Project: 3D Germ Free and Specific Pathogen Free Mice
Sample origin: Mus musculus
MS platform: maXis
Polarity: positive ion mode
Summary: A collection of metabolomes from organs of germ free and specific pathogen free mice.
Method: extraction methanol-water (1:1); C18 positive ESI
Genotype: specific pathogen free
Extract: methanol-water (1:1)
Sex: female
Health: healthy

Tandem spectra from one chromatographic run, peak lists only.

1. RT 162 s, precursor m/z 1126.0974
116.0653 : 174 / 188.0719 : 367 / 189.0751 : 158 / 205.0986 : 999 / 206.1037 : 276 / 227.0739 : 187 / 249.0616 : 187 / 409.1793 : 133 / 877.4856 : 149 / 921.9971 : 187

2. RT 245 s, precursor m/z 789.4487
120.0820 : 232 / 121.0887 : 285 / 272.1585 : 260 / 280.1666 : 343 / 427.2294 : 239 / 472.2732 : 999 / 473.2825 : 328 / 597.3422 : 291 / 615.3444 : 274 / 789.4524 : 256

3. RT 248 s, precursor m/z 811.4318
136.0793 : 188 / 163.0839 : 166 / 215.1444 : 192 / 218.1181 : 158 / 348.1478 : 166 / 427.2528 : 216 / 539.4010 : 162 / 540.9949 : 238 / 808.4402 : 184 / 811.4326 : 999

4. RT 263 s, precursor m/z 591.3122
229.1563 : 420 / 230.1577 : 329 / 343.1689 : 539 / 344.1667 : 877 / 462.2633 : 770 / 466.2449 : 344 / 467.2432 : 370 / 468.2524 : 918 / 478.2657 : 373 / 591.3134 : 999

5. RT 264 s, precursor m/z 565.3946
81.8728 : 167 / 86.1048 : 157 / 150.0633 : 161 / 158.0922 : 183 / 178.0513 : 159 / 195.0867 : 157 / 215.1104 : 177 / 235.1118 : 210 / 563.3783 : 211 / 565.3938 : 999

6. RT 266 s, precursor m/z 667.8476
120.0900 : 323 / 215.1410 : 543 / 223.1070 : 393 / 233.1513 : 999 / 245.1169 : 362 / 251.1042 : 399 / 380.1446 : 911 / 469.2584 : 305 / 494.2352 : 409 / 497.2320 : 313

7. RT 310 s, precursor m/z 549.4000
141.0710 : 50 / 158.0958 : 53 / 175.1203 : 80 / 177.1771 : 50 / 197.1281 : 65 / 409.1756 : 55 / 427.1830 : 74 / 445.1989 : 89 / 447.2364 : 58 / 549.4003 : 999

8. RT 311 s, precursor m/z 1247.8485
429.2607 : 779 / 430.2640 : 314 / 431.2746 : 999 / 432.2792 : 389 / 433.2828 : 307 / 447.2670 : 272 / 835.5355 : 263 / 837.5468 : 579 / 838.5567 : 340 / 839.5573 : 516

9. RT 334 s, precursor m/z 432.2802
110.0822 : 114 / 145.1015 : 101 / 157.0735 : 123 / 159.1044 : 102 / 177.0927 : 110 / 181.9558 : 107 / 253.1947 : 110 / 254.2617 : 110 / 389.2586 : 149 / 432.2796 : 999

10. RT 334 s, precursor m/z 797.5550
337.2520 : 76 / 353.2430 : 101 / 355.2630 : 999 / 356.2670 : 188 / 357.2664 : 69 / 373.2726 : 581 / 374.2745 : 255 / 389.2654 : 124 / 390.2744 : 68 / 391.2813 : 76

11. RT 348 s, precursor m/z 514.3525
121.1040 : 114 / 149.0981 : 96 / 162.0648 : 75 / 234.1613 : 70 / 247.2172 : 69 / 366.1857 : 81 / 432.1509 : 73 / 485.3383 : 71 / 512.3351 : 249 / 514.3533 : 999

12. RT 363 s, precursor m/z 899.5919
355.2569 : 75 / 413.2657 : 999 / 414.2674 : 281 / 415.2786 : 50 / 431.2788 : 45 / 509.2903 : 198 / 510.3000 : 65 / 511.3283 : 67 / 513.3192 : 40 / 800.8725 : 42

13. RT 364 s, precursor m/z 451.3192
81.0781 : 157 / 86.1041 : 153 / 124.0928 : 135 / 145.1050 : 143 / 146.1062 : 143 / 154.9456 : 135 / 213.1645 : 157 / 267.2065 : 207 / 355.2529 : 161 / 413.2641 : 999

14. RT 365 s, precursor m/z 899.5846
231.1808 : 78 / 237.1150 : 81 / 413.2664 : 999 / 414.2687 : 269 / 415.2649 : 139 / 415.3665 : 80 / 437.1951 : 126 / 509.2854 : 124 / 510.2906 : 79 / 520.2253 : 77

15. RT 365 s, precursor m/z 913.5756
413.2671 : 534 / 414.2725 : 164 / 415.2723 : 158 / 433.7433 : 116 / 437.1919 : 999 / 438.1967 : 200 / 523.3129 : 170 / 549.5909 : 108 / 781.4429 : 113 / 841.4896 : 127

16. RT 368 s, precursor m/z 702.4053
116.0741 : 118 / 184.0723 : 152 / 229.1548 : 160 / 260.0923 : 119 / 333.1816 : 999 / 334.1849 : 132 / 382.2437 : 122 / 426.1685 : 119 / 437.1975 : 152 / 474.2675 : 176

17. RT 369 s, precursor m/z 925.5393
266.1914 : 78 / 324.2140 : 90 / 417.1725 : 103 / 437.1940 : 999 / 438.1961 : 442 / 542.2403 : 76 / 922.0136 : 430 / 923.0140 : 244 / 923.1337 : 73 / 924.0187 : 92

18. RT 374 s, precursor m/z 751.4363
289.7475 : 57 / 337.2009 : 55 / 337.2398 : 61 / 343.1256 : 57 / 437.1933 : 999 / 437.2598 : 96 / 438.1942 : 404 / 439.1989 : 106 / 441.2583 : 58 / 469.2781 : 64

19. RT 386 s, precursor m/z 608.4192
197.1522 : 98 / 339.2664 : 141 / 357.2780 : 999 / 358.2819 : 403 / 403.7661 : 108 / 415.2820 : 102 / 421.2723 : 101 / 421.7757 : 108 / 449.2578 : 98 / 450.2628 : 100

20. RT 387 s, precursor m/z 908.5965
104.1119 : 125 / 187.1073 : 44 / 415.2784 : 101 / 416.2888 : 81 / 457.2326 : 56 / 513.2605 : 73 / 515.2000 : 52 / 516.3040 : 999 / 517.3082 : 255 / 518.3085 : 60

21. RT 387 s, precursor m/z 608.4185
84.0871 : 131 / 195.1338 : 142 / 339.2623 : 307 / 357.2763 : 999 / 358.2809 : 486 / 394.2707 : 125 / 411.7563 : 123 / 449.2521 : 178 / 450.2550 : 131 / 467.2641 : 167

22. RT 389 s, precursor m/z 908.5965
104.1125 : 228 / 120.0847 : 132 / 415.2822 : 276 / 437.1867 : 136 / 513.2494 : 150 / 516.3048 : 999 / 516.3714 : 268 / 517.3062 : 150 / 720.2114 : 140 / 819.5098 : 166

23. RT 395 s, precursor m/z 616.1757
149.1107 : 147 / 243.2172 : 149 / 277.0865 : 199 / 307.2299 : 141 / 457.2573 : 147 / 469.6733 : 155 / 518.7407 : 220 / 557.1617 : 525 / 558.1704 : 172 / 616.1777 : 999

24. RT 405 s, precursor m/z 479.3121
137.0490 : 152 / 171.1234 : 161 / 177.1668 : 149 / 271.0894 : 181 / 307.0797 : 204 / 308.2988 : 310 / 408.1589 : 172 / 433.2314 : 168 / 436.3352 : 156 / 479.3135 : 999

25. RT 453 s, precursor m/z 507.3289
104.1134 : 141 / 140.0691 : 141 / 155.0250 : 157 / 183.0999 : 139 / 367.3242 : 329 / 368.3256 : 175 / 388.2010 : 141 / 450.1538 : 164 / 502.2487 : 155 / 507.3271 : 999

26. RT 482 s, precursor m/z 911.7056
185.1634 : 155 / 206.9193 : 104 / 230.1156 : 105 / 321.2390 : 157 / 465.3062 : 115 / 465.4478 : 115 / 467.3480 : 999 / 468.3523 : 261 / 468.4331 : 95 / 469.3541 : 151

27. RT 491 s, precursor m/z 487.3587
105.0788 : 121 / 123.0851 : 130 / 155.0099 : 92 / 247.0048 : 93 / 257.1859 : 98 / 263.1687 : 110 / 266.1275 : 97 / 315.2068 : 101 / 339.3065 : 98 / 487.3597 : 999

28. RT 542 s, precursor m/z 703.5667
184.0760 : 999 / 184.1095 : 157 / 197.1689 : 133 / 237.1669 : 131 / 276.2120 : 142 / 282.2825 : 139 / 388.3920 : 127 / 404.0962 : 122 / 419.2279 : 133 / 433.3416 : 135

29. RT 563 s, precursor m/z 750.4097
169.0313 : 220 / 184.0792 : 323 / 306.2754 : 163 / 311.1124 : 205 / 342.0768 : 160 / 351.1398 : 160 / 709.3799 : 999 / 710.3821 : 280 / 711.3822 : 283 / 712.3879 : 235

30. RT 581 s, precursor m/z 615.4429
185.0820 : 164 / 314.1702 : 145 / 326.1668 : 145 / 347.8435 : 150 / 371.1591 : 145 / 387.2703 : 182 / 420.3198 : 152 / 460.3407 : 150 / 577.3198 : 159 / 615.4414 : 999

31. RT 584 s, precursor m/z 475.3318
124.0909 : 139 / 161.1376 : 123 / 215.1319 : 190 / 216.1380 : 252 / 243.1657 : 209 / 244.1716 : 186 / 258.1853 : 999 / 259.1883 : 285 / 291.1125 : 135 / 473.3869 : 133

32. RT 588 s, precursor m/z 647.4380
132.1043 : 282 / 262.1460 : 320 / 280.1577 : 371 / 441.2982 : 273 / 534.3167 : 214 / 586.4127 : 469 / 587.4066 : 312 / 644.4207 : 246 / 645.4204 : 244 / 647.4401 : 999

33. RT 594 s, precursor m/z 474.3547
121.1094 : 162 / 141.0688 : 146 / 153.0561 : 240 / 175.0749 : 137 / 253.1124 : 142 / 299.1133 : 154 / 362.2321 : 316 / 363.2353 : 267 / 472.3405 : 178 / 474.3541 : 999

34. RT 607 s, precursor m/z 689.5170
123.0502 : 150 / 127.8814 : 155 / 179.0718 : 153 / 251.1654 : 157 / 358.0880 : 162 / 398.3124 : 171 / 457.3102 : 178 / 633.4442 : 229 / 686.4273 : 273 / 689.5173 : 999

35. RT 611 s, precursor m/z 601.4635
250.7808 : 152 / 267.0724 : 164 / 267.1146 : 143 / 293.2125 : 159 / 299.0653 : 159 / 310.8253 : 145 / 326.1563 : 143 / 361.2730 : 145 / 433.2583 : 164 / 601.4637 : 999

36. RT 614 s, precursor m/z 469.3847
135.1267 : 59 / 149.0983 : 59 / 181.0707 : 77 / 209.0921 : 80 / 271.1286 : 67 / 275.2717 : 79 / 372.8998 : 66 / 404.3965 : 57 / 467.3255 : 75 / 469.3829 : 999

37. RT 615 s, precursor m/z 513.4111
199.9675 : 59 / 202.0360 : 42 / 256.2669 : 42 / 337.8292 : 47 / 381.2025 : 47 / 386.0458 : 47 / 397.3364 : 41 / 487.9886 : 45 / 511.3868 : 58 / 513.4136 : 999

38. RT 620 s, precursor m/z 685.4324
117.0978 : 147 / 144.0856 : 134 / 269.1262 : 187 / 291.2214 : 140 / 351.1878 : 140 / 383.2235 : 171 / 387.2773 : 180 / 487.2735 : 134 / 683.4368 : 205 / 685.4301 : 999

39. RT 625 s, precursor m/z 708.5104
371.1223 : 260 / 389.1808 : 174 / 495.2685 : 448 / 496.2682 : 183 / 551.3243 : 462 / 607.3859 : 734 / 608.3780 : 356 / 663.4518 : 999 / 664.4555 : 291 / 705.4602 : 190

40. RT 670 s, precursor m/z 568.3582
172.0799 : 633 / 282.2810 : 497 / 283.2729 : 378 / 299.3009 : 251 / 310.2555 : 477 / 310.3137 : 432 / 331.1084 : 294 / 409.3234 : 382 / 436.3336 : 240 / 568.3574 : 999

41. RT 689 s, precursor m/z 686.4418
130.1024 : 401 / 153.0954 : 515 / 176.0070 : 382 / 209.0719 : 401 / 287.0499 : 395 / 371.1583 : 496 / 416.1082 : 420 / 436.3097 : 414 / 625.4528 : 388 / 686.4395 : 999

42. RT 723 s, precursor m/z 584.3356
154.0737 : 282 / 172.0813 : 482 / 173.0814 : 218 / 282.3131 : 241 / 310.2547 : 294 / 349.0875 : 300 / 409.3201 : 471 / 410.3240 : 264 / 508.3430 : 253 / 584.3348 : 999

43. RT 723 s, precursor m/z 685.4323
87.0490 : 277 / 107.9724 : 144 / 133.0855 : 144 / 177.1162 : 165 / 342.1241 : 150 / 366.1132 : 144 / 421.2776 : 171 / 683.4243 : 228 / 683.4873 : 167 / 685.4338 : 999

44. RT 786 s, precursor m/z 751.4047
96.9283 : 167 / 216.9688 : 195 / 292.1888 : 149 / 420.0674 : 180 / 473.2766 : 170 / 709.3810 : 999 / 710.3886 : 458 / 711.3745 : 450 / 712.3734 : 235 / 748.5219 : 162

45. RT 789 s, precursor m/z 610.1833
149.0503 : 367 / 239.0952 : 367 / 282.3145 : 832 / 285.0105 : 686 / 287.0038 : 273 / 299.0612 : 373 / 344.9770 : 459 / 355.0715 : 999 / 357.0675 : 307 / 419.0059 : 471

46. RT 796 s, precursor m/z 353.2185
121.0844 : 117 / 124.0909 : 219 / 148.0904 : 995 / 149.0909 : 211 / 213.1141 : 105 / 230.1413 : 999 / 231.1255 : 135 / 231.1484 : 142 / 254.1431 : 90 / 299.8735 : 91
